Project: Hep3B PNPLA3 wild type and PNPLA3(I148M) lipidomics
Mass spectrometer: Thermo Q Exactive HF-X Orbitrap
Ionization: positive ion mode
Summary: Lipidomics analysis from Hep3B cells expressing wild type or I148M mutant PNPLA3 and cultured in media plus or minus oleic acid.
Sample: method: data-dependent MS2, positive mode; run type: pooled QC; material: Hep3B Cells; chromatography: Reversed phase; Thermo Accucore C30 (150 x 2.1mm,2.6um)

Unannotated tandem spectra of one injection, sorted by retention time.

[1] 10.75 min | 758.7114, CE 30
{"peaks": [[74.0970,27],[86.0968,5],[184.0731,100],[185.0766,25],[186.0776,10],[302.7933,4],[386.3418,3]]}

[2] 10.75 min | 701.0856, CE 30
{"peaks": [[65.9869,6],[105.0700,8],[131.1044,7],[184.0736,12],[214.1201,6],[233.7434,7],[302.7802,21],[302.8018,27],[355.2991,13],[367.2968,9],[384.3253,100],[401.3526,19],[425.9528,6],[553.1151,7]]}

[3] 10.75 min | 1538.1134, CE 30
{"peaks": [[124.9998,3],[184.0732,100],[302.7979,5]]}

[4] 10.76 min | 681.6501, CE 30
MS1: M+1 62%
{"peaks": [[59.9222,3],[67.9764,3],[100.1123,29],[105.0701,4],[302.7939,17],[317.9764,4],[364.3570,25],[381.3833,100],[400.3210,7],[475.2239,3],[484.3988,4],[525.0836,3],[645.6274,28],[661.8982,3]]}

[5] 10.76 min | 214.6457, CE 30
{"peaks": [[115.8467,90],[175.1353,100]]}

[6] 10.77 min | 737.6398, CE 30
{"peaks": [[52.0590,3],[86.0968,5],[165.8507,2],[176.0524,3],[184.0731,100],[223.2594,2],[268.8328,3],[302.7991,9],[390.6514,3],[476.5825,3],[536.3929,3],[584.9825,3],[630.8044,3],[702.0535,3]]}

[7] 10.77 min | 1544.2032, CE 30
{"peaks": [[115.2823,2],[124.9999,3],[136.1411,2],[159.6556,3],[184.0731,100],[202.9264,2],[205.5722,2],[209.7171,2],[264.8658,2],[302.7961,8],[702.4394,3],[877.4412,2],[900.9253,2],[1485.4907,2]]}

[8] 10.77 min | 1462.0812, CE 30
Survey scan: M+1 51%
{"peaks": [[124.9996,3],[146.9816,2],[184.0732,100],[302.7845,4],[701.9789,3]]}

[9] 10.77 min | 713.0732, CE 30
{"peaks": [[61.0727,37],[86.0967,39],[160.0808,36],[161.9719,33],[177.2175,36],[302.7821,86],[302.8032,79],[354.4009,45],[465.9654,41],[523.4703,100],[548.8702,40]]}

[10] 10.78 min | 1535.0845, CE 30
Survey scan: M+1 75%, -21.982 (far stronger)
{"peaks": [[146.9816,58],[184.0732,100],[198.0890,9],[302.7909,17],[523.4707,12],[545.4520,20],[546.4581,17],[623.5022,7],[645.4838,51],[646.4880,44],[669.4457,10],[670.4470,7],[769.4767,8],[770.4790,6]]}

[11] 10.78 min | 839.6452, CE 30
{"peaks": [[227.7701,13],[266.0925,16],[286.3225,14],[302.7960,100],[307.0300,14],[318.0010,14],[348.0900,12],[374.2453,15],[446.8994,13],[494.9068,13],[716.8924,38],[744.9383,16],[801.6198,15],[831.7009,15]]}

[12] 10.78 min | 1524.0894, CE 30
{"peaks": [[146.9817,5],[178.4453,5],[184.0730,100],[198.0887,13],[283.8391,6],[302.7899,39],[349.3618,5],[450.2978,8],[478.3288,19],[479.3301,6],[550.3316,6],[676.4056,5],[716.9768,16],[717.0517,6]]}

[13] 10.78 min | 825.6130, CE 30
{"peaks": [[194.1329,11],[291.0386,13],[299.9486,12],[302.7915,100],[376.2283,12],[385.2452,12],[435.1964,12],[467.2834,12],[487.7229,12],[561.7358,17],[600.4955,14],[716.3719,14],[716.4335,19],[743.0006,12]]}

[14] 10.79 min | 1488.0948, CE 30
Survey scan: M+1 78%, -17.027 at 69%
{"peaks": [[124.9999,3],[184.0731,100],[198.0887,4],[302.8005,4]]}

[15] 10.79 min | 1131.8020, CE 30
{"peaks": [[86.0968,21],[146.9817,100],[160.9222,11],[212.2520,10],[302.7867,84],[545.4533,22],[645.4829,28],[646.8944,10],[715.0954,20],[715.1555,13],[838.1577,11],[1035.1611,12]]}

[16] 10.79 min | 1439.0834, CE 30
{"peaks": [[104.1074,2],[184.0732,100],[185.0766,7],[198.0895,2],[302.7835,10],[715.1883,4]]}

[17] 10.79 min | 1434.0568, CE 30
{"peaks": [[146.9816,100],[184.0731,31],[278.1616,7],[302.7747,8],[302.7934,31],[441.2321,8],[506.4560,7],[523.4720,40],[545.4532,81],[669.4451,31],[702.0356,11],[728.5134,19],[777.2272,7],[825.8832,7]]}

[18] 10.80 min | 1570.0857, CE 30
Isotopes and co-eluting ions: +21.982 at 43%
{"peaks": [[146.9816,10],[147.8001,4],[183.7900,4],[184.0732,100],[210.5193,48],[236.8847,4],[302.7943,14],[306.5146,4],[321.1566,4],[333.9127,4],[405.5905,4],[498.8260,4],[545.4522,6],[1167.3182,5]]}

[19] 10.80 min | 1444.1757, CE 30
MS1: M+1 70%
{"peaks": [[184.0731,100],[302.7892,10],[714.6987,3]]}

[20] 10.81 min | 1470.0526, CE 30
{"peaks": [[104.0607,2],[112.8852,2],[125.0000,2],[146.9814,3],[184.0732,100],[274.0527,2],[302.7823,5],[302.8021,5],[306.3258,2],[484.3917,2],[1222.3372,3],[1262.5070,3]]}

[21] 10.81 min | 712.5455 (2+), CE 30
{"peaks": [[118.1478,4],[302.8009,9],[397.2308,7],[425.2629,10],[456.3079,4],[478.3266,5],[491.1298,5],[523.4716,100],[529.4797,21],[653.4703,6],[653.8576,4],[712.5422,12],[1066.8943,5],[1417.1562,4]]}

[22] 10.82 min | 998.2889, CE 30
{"peaks": [[91.0578,17],[118.1062,11],[145.8752,11],[299.0615,22],[302.7872,100],[351.3943,11],[355.0694,13],[359.0273,23],[452.9375,14],[453.4749,13],[500.3359,12],[619.6592,14],[717.9742,16],[718.0500,28]]}

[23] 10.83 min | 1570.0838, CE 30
{"peaks": [[109.4534,2],[124.4025,2],[124.9999,3],[146.9814,5],[184.0732,100],[185.0766,5],[214.8611,10],[223.5550,2],[302.7925,4],[1110.7341,3],[1349.8268,3]]}

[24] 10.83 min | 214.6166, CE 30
{"peaks": [[53.8927,83],[63.9011,88],[149.0574,81],[153.0630,100],[157.9566,72]]}

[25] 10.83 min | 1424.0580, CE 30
{"peaks": [[120.0450,5],[149.8933,5],[184.0732,100],[198.0885,10],[230.8174,5],[248.8704,4],[302.7862,33],[418.5098,5],[450.2956,19],[451.2987,4],[478.3285,18],[479.3310,5],[507.0353,5],[713.6332,12]]}

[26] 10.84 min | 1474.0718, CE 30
{"peaks": [[104.1072,23],[184.0730,100],[198.0887,62],[302.7815,76],[302.8055,45],[450.2960,56],[478.3284,63],[479.3309,27],[523.4708,20],[550.3293,40],[715.9934,17],[716.0610,29],[728.5087,18],[949.9035,15]]}

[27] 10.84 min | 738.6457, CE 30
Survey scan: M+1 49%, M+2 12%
{"peaks": [[86.0968,3],[184.0730,100]]}

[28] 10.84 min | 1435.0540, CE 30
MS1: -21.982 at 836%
{"peaks": [[146.9815,100],[184.0731,98],[198.0884,10],[302.7827,40],[302.8040,16],[453.1949,9],[523.4710,23],[524.4732,20],[545.4533,44],[546.4558,45],[669.4426,23],[670.4471,21],[716.7286,13],[716.7895,9]]}

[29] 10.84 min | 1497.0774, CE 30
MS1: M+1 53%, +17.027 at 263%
{"peaks": [[146.9815,15],[184.0731,100],[185.0766,5],[196.8353,4],[302.7946,39],[390.8802,5],[595.9755,4],[623.0707,5],[669.4411,6],[719.7767,12],[726.2830,4],[1038.3711,4],[1211.8192,5]]}

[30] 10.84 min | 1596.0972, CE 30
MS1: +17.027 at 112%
{"peaks": [[146.9812,3],[184.0732,100],[302.7918,26],[377.9443,3],[522.2313,3],[548.7972,3],[645.4863,4],[652.5950,4],[719.7495,6],[719.8245,5],[721.4751,3],[1239.9163,3],[1244.8442,3],[1253.3088,4]]}

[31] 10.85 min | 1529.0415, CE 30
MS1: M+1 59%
{"peaks": [[184.0731,51],[245.3856,10],[302.7955,33],[303.8873,10],[313.2731,14],[623.5023,100],[624.5063,68],[656.1663,11],[784.9739,10],[817.2737,11],[851.7768,11],[878.2531,11],[1265.7118,11],[1294.1523,10]]}

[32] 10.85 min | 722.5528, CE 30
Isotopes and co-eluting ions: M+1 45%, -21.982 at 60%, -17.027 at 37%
{"peaks": [[81.0739,5],[108.9447,5],[184.0730,17],[209.1282,5],[300.8672,5],[302.7938,18],[449.0212,5],[722.5529,100]]}

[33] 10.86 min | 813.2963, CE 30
{"peaks": [[57.9342,19],[111.9695,24],[122.9564,22],[188.9258,25],[197.9835,21],[223.2766,23],[302.0815,23],[302.7928,100],[404.0185,22],[475.5458,23],[568.0022,25],[659.5780,23],[702.0995,32],[735.6527,26]]}

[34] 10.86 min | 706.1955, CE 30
{"peaks": [[86.0968,4],[184.0731,100]]}

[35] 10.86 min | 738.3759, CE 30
{"peaks": [[86.0969,4],[184.0730,100]]}

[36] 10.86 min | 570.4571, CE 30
{"peaks": [[89.0603,62],[100.0120,26],[133.0862,100],[159.7975,28],[302.7790,41],[302.7983,79],[356.9995,32],[361.0224,32],[471.3155,31],[494.0859,32],[530.4811,33],[543.8649,36]]}

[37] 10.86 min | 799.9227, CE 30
{"peaks": [[99.0575,15],[156.2055,15],[251.9037,17],[302.7832,100],[302.8043,42],[340.1976,17],[600.6883,17],[718.9716,47],[719.0355,25]]}

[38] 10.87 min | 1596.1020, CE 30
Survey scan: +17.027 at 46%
{"peaks": [[124.9998,2],[146.9814,2],[184.0731,100],[185.0762,5],[302.7793,3],[302.8006,4]]}

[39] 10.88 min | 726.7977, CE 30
{"peaks": [[86.0968,24],[146.9814,24],[302.7871,21],[302.8064,8],[312.9247,6],[326.9826,7],[347.2128,7],[381.3819,7],[542.4888,17],[543.4935,100],[544.8438,7],[635.9553,7],[683.0933,7],[701.3801,8]]}

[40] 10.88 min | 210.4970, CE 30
{"peaks": [[58.9164,37],[69.8827,38],[71.0853,38],[82.9409,43],[87.0444,100],[107.0704,50],[118.0417,35],[123.0327,35],[128.0195,43],[138.1053,41],[171.1453,46]]}

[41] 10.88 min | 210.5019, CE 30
{"peaks": [[59.0498,90],[85.8899,50],[87.0443,100],[105.0329,51],[107.0704,53],[126.0316,53],[128.0191,49],[149.0599,58]]}

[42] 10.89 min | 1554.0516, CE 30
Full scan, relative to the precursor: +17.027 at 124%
{"peaks": [[117.0700,15],[133.1009,15],[145.1012,14],[146.9817,19],[184.0728,51],[186.2145,11],[265.2527,16],[302.7965,29],[313.2744,11],[623.5020,100],[649.5176,100],[692.6124,12],[1261.6371,13],[1336.3639,12]]}

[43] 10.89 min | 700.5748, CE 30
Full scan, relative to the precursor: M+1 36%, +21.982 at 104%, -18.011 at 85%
{"peaks": [[60.0826,6],[170.1250,5],[252.2678,8],[252.8338,5],[264.2682,100],[302.7963,19],[372.0134,6],[409.2360,7],[685.9908,6]]}

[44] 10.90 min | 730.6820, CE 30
{"peaks": [[86.0969,7],[105.0701,3],[146.9816,12],[184.0731,100],[185.0765,6],[302.7851,2],[384.3253,9],[386.3409,16],[525.4769,3],[547.4597,3]]}

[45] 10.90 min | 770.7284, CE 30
{"peaks": [[86.0969,6],[162.9554,5],[184.0731,100]]}

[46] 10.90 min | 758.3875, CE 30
{"peaks": [[74.0970,11],[86.0968,5],[184.0730,100],[185.0764,6],[186.0776,3],[299.0607,3],[302.7777,2],[302.7992,4]]}

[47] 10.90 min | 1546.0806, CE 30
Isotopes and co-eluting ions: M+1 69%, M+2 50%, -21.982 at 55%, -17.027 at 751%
{"peaks": [[141.0198,2],[143.2527,2],[146.9813,3],[161.1670,3],[184.0731,100],[192.4848,2],[302.7792,5],[302.8004,7],[577.5645,3],[675.8880,2],[697.7114,2],[709.9938,3],[746.6161,2],[1190.2551,3]]}

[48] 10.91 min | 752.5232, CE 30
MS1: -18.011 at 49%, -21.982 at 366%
{"peaks": [[81.0705,42],[86.0969,51],[91.0544,39],[121.1013,58],[148.1455,38],[184.0730,100],[302.7818,77],[302.8024,83],[325.2720,47],[434.1937,37],[496.9951,39],[519.5716,39],[569.1688,43],[611.0814,47]]}

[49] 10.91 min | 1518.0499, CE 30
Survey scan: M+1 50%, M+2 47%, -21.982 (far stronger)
{"peaks": [[128.0974,7],[146.9815,100],[184.0731,66],[185.0767,10],[302.7853,27],[376.6491,8],[523.4694,10],[545.4523,10],[549.4863,23],[571.4682,66],[628.7337,9],[675.1141,8],[695.4587,18],[754.5317,10]]}

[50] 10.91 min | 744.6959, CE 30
{"peaks": [[86.0969,6],[162.9553,2],[184.0731,100]]}

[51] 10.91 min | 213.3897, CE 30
{"peaks": [[74.0547,41],[85.9297,51],[88.0760,100],[107.0858,52],[153.0911,54],[189.9560,44]]}

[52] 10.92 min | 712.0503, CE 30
{"peaks": [[162.1325,20],[184.0734,100],[225.8791,22],[300.2007,23],[302.7847,56],[302.8028,38],[380.9086,23],[389.1815,22],[440.8509,21],[455.3206,21],[500.5108,23],[520.6222,21],[622.9460,26],[701.7983,35]]}

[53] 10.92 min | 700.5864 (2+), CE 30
{"peaks": [[184.0727,3],[252.2682,13],[256.2627,3],[264.2681,100],[265.2717,19],[282.2787,10],[302.7877,4],[355.2983,2],[384.3255,32],[401.3521,15],[502.4990,2],[520.5063,4],[665.5994,2]]}

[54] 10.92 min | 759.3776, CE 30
{"peaks": [[74.0970,5],[86.0969,3],[184.0731,100],[185.0764,13],[210.8527,12],[302.7957,3]]}

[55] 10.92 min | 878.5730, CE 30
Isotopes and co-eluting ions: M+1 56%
{"peaks": [[121.1003,28],[186.2053,31],[233.7905,30],[236.1259,28],[290.0767,30],[302.7840,100],[302.8054,62],[313.2726,98],[319.3108,30],[320.0277,36],[436.6679,33],[530.3356,34],[559.4898,31],[694.8555,39]]}

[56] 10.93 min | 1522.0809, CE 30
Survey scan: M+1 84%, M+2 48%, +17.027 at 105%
{"peaks": [[124.9999,3],[184.0732,100],[302.7950,3]]}

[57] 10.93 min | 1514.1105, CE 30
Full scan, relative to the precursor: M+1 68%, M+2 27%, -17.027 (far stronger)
{"peaks": [[124.9998,2],[184.0731,100],[185.0767,5],[302.7849,4]]}

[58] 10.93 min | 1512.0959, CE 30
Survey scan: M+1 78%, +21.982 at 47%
{"peaks": [[124.9999,3],[184.0731,100],[302.7825,3]]}

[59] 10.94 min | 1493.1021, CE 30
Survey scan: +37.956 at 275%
{"peaks": [[124.9997,3],[146.9816,6],[184.0731,100],[185.0767,6],[302.7828,4],[302.8000,3],[545.4527,2]]}

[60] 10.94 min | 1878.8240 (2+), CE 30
{"peaks": [[302.7938,100],[321.7602,10],[488.5246,11],[512.6217,10],[623.5004,42],[624.5054,22],[706.5342,16],[721.9238,33],[732.5535,51],[733.5560,14],[1447.3358,12],[1506.1128,11],[1958.8353,11],[1979.7242,11]]}

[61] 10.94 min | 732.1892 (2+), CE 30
{"peaks": [[184.0731,100]]}

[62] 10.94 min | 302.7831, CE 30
{"peaks": [[62.0134,37],[71.0860,27],[84.9237,29],[128.0642,28],[174.0192,35],[212.8852,100],[212.8978,55],[216.9499,28]]}

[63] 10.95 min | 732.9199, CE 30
{"peaks": [[86.0968,5],[184.0731,100]]}

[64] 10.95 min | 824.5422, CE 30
{"peaks": [[118.9466,49],[123.9989,52],[166.8358,62],[188.9132,57],[207.0334,59],[233.9062,59],[302.7833,100],[305.0428,58],[341.9870,53],[471.2326,56],[702.7227,83]]}

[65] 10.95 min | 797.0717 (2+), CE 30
{"peaks": [[119.8967,2],[124.0538,2],[124.9997,2],[184.0732,100],[185.0773,15],[186.0781,4],[302.7839,10],[322.8351,3],[326.9455,3],[614.4114,4],[615.9493,3],[703.9109,6],[781.9479,3],[1532.7296,3]]}

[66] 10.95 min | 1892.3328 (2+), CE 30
{"peaks": [[263.0214,13],[302.7863,100],[571.4697,14],[623.5027,29],[624.5048,31],[649.5164,25],[650.5178,13],[706.5380,16],[722.3512,31],[732.5524,54],[733.5535,34],[752.7056,12],[1614.2206,11],[1757.6896,12]]}

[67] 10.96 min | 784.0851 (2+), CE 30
{"peaks": [[124.9998,3],[184.0732,100],[185.0767,15],[302.7894,2]]}

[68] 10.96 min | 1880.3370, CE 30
{"peaks": [[146.9814,4],[160.1369,4],[184.0732,100],[185.0762,6],[302.7880,12],[305.0152,3],[548.2067,4],[571.4730,3],[598.3866,3],[702.0145,3],[842.0705,4],[984.1306,4],[1069.9312,4],[1362.9154,3]]}

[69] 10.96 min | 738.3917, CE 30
{"peaks": [[86.0968,4],[184.0731,100],[302.7932,3]]}

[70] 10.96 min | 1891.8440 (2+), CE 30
{"peaks": [[302.7758,39],[302.7992,100],[302.8177,15],[623.5063,58],[624.5067,16],[649.5165,37],[706.5335,21],[713.9787,15],[722.3384,29],[722.4076,15],[732.5511,81],[733.5542,36],[1924.3987,16],[3421.0925,17]]}

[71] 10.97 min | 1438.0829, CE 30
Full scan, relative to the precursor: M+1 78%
{"peaks": [[124.9999,2],[184.0731,100]]}

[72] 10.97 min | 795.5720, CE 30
{"peaks": [[60.0814,2],[86.0969,7],[184.0732,100],[185.0767,14],[302.7975,7],[612.4142,2],[716.6439,3]]}

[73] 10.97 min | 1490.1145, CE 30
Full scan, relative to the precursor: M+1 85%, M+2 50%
{"peaks": [[125.0000,3],[184.0732,100]]}

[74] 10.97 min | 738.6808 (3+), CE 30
{"peaks": [[184.0732,100]]}

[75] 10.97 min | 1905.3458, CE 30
{"peaks": [[184.0732,100],[185.0767,6],[302.7812,3],[302.8011,3],[649.5143,2]]}

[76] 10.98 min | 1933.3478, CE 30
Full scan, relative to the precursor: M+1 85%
{"peaks": [[144.5827,7],[146.9814,13],[163.0746,7],[184.0731,100],[258.6653,8],[302.7812,48],[302.8051,34],[329.1089,8],[393.7214,7],[450.6108,7],[649.5165,24],[722.3234,14],[722.4030,15],[1685.0897,8]]}

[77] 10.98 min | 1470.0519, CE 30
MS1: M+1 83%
{"peaks": [[184.0731,100],[302.7903,3]]}

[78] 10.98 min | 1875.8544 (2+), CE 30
{"peaks": [[302.7937,68],[621.3630,20],[629.1000,17],[702.4759,18],[732.5519,100],[733.5539,56],[1221.3474,17],[1288.9048,16],[1651.5260,19],[2015.7904,19],[2763.8425,20],[2948.6958,18],[3087.4055,21],[3401.3210,20]]}

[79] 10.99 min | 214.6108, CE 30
{"peaks": [[80.9208,85],[91.9065,97],[124.1060,100],[145.9756,84],[213.0510,93]]}

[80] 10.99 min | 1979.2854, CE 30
{"peaks": [[136.5427,10],[176.5820,9],[184.0732,65],[244.7679,10],[302.7932,100],[418.7537,9],[491.5593,10],[527.2306,11],[544.8013,9],[545.0802,8],[722.1108,24],[739.7050,9],[743.6205,11],[1153.2502,9]]}

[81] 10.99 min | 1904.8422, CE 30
{"peaks": [[184.0731,100],[185.0766,5],[302.7824,8],[302.8061,4],[722.1400,2],[732.5493,2]]}

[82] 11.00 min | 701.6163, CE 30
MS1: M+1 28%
{"peaks": [[105.0701,6],[117.0699,5],[131.0853,6],[184.0736,6],[187.1479,5],[252.2686,5],[264.2682,35],[265.2716,24],[302.7826,17],[302.8039,9],[355.2994,11],[367.2992,8],[384.3253,100],[401.3534,16]]}

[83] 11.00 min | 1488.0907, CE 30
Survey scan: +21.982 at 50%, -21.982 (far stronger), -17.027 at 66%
{"peaks": [[146.9816,21],[184.0732,100],[198.0889,5],[302.7791,3],[302.7990,4],[549.4875,4],[550.4901,4],[551.4987,2],[571.4695,8],[572.4715,11],[573.4737,5],[696.4672,3],[701.9935,2],[1404.3207,2]]}

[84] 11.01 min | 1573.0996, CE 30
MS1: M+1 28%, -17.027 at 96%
{"peaks": [[124.9998,4],[184.0732,100],[185.0766,6],[302.7814,2],[302.8016,3]]}

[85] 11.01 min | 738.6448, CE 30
{"peaks": [[86.0969,4],[184.0730,100]]}

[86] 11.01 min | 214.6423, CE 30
{"peaks": [[59.2874,44],[60.5026,45],[62.5323,100],[74.7591,45],[85.7512,44],[92.6552,46],[95.5843,43],[96.5033,44],[97.5527,40],[126.6838,43],[184.9434,47],[196.7779,54],[203.5808,42]]}

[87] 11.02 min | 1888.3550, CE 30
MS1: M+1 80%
{"peaks": [[184.0731,100],[185.0764,3],[210.6224,9]]}

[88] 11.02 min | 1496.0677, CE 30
{"peaks": [[124.9997,3],[184.0730,100]]}

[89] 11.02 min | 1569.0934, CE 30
{"peaks": [[112.6077,5],[126.9576,5],[164.4503,5],[184.0731,100],[185.0760,9],[302.7771,17],[302.7999,36],[306.3253,6],[327.6339,6],[470.3335,5],[718.8409,12],[724.4069,6],[942.9101,6],[1213.7367,7]]}

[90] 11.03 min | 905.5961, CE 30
{"peaks": [[70.0469,9],[110.9760,9],[164.0479,9],[263.0912,9],[302.7861,100],[339.2890,15],[340.2925,22],[403.2663,10],[567.0903,10],[628.5361,20],[721.8484,30],[721.9227,19],[773.7692,12]]}

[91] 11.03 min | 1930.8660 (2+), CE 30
{"peaks": [[263.7657,21],[302.7893,100],[336.0746,21],[371.9844,22],[515.6516,21],[517.9327,24],[649.5164,63],[703.2557,28],[732.5495,57],[759.5719,23],[1200.3278,25],[1260.9993,28],[1290.4110,23],[2403.8474,24]]}
